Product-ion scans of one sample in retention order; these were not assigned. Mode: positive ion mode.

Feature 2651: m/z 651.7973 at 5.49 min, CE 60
large (>50%): 442.4297 / 204.0306 / 63.9466 / 59.0517

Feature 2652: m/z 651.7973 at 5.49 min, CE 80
large (>50%): 511.4674 / 150.8555 / 247.1335 / 81.0303

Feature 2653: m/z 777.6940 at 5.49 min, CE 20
large (>50%): 490.2158 / 585.8040 / 607.0640 / 66.0368

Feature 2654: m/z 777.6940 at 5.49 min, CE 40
large (>50%): 597.6160 / 266.9198 / 339.9067 / 337.0490 / 507.9524 / 197.2131 / 83.0468

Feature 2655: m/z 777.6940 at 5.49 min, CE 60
large (>50%): 438.0909 / 91.6422 / 733.8863 / 168.2847 / 126.9964 / 83.5719 / 67.4879

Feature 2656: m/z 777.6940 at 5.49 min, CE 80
large (>50%): 457.8082 / 73.2610 / 91.6434 / 213.5826 / 63.2212 / 122.9298 / 108.3650 / 54.3483 / 71.7473 / 93.7983

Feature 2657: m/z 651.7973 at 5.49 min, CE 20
large (>50%): 383.0029 / 244.2327 / 74.0043 / 191.2326

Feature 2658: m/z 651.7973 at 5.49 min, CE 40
large (>50%): 510.3820 / 396.4217 / 428.5172 / 647.2379 / 538.5311 / 621.8513 / 149.9859 / 306.0234 / 343.2579

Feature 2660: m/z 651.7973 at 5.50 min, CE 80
large (>50%): 531.1010 / 197.8739 / 89.9560 / 128.0249

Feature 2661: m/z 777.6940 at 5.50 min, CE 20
large (>50%): 91.6448 / 502.2342 / 92.7965 / 128.7685 / 82.5066 / 157.8103 / 579.9719 / 112.2462 / 99.8466 / 97.3958

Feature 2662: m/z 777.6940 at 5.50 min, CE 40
large (>50%): 112.0494 / 313.1316 / 90.9403 / 57.9610

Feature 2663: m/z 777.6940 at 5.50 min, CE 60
large (>50%): 406.4415 / 740.9555 / 701.8677 / 289.2005

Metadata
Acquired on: Thermo Q Exactive Orbitrap
Study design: Synthetic standards of thyroid hormones T3 and T4 were analysed by targeted MS2 (PRM) to obtain reference spectra for compound identification in biological matrices. No biological treatment was applied.
Material: 3,5,3',5'-L-tetraiodothyronine (T4)
Dose: 2nM
Run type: standard
This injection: chromatography: Reversed phase; Merck Supelco Ascentis Express C18 (150 x 2.1mm,2.7um); standard: 2nM 3,5,3’5’-L-tetraiodothyronine
Dataset: Spectral information for 3,5,3’-L-triiodothyronine (T3) and 3,5,3’5’-L-tetraiodothyronine (T4) from synthetic standards
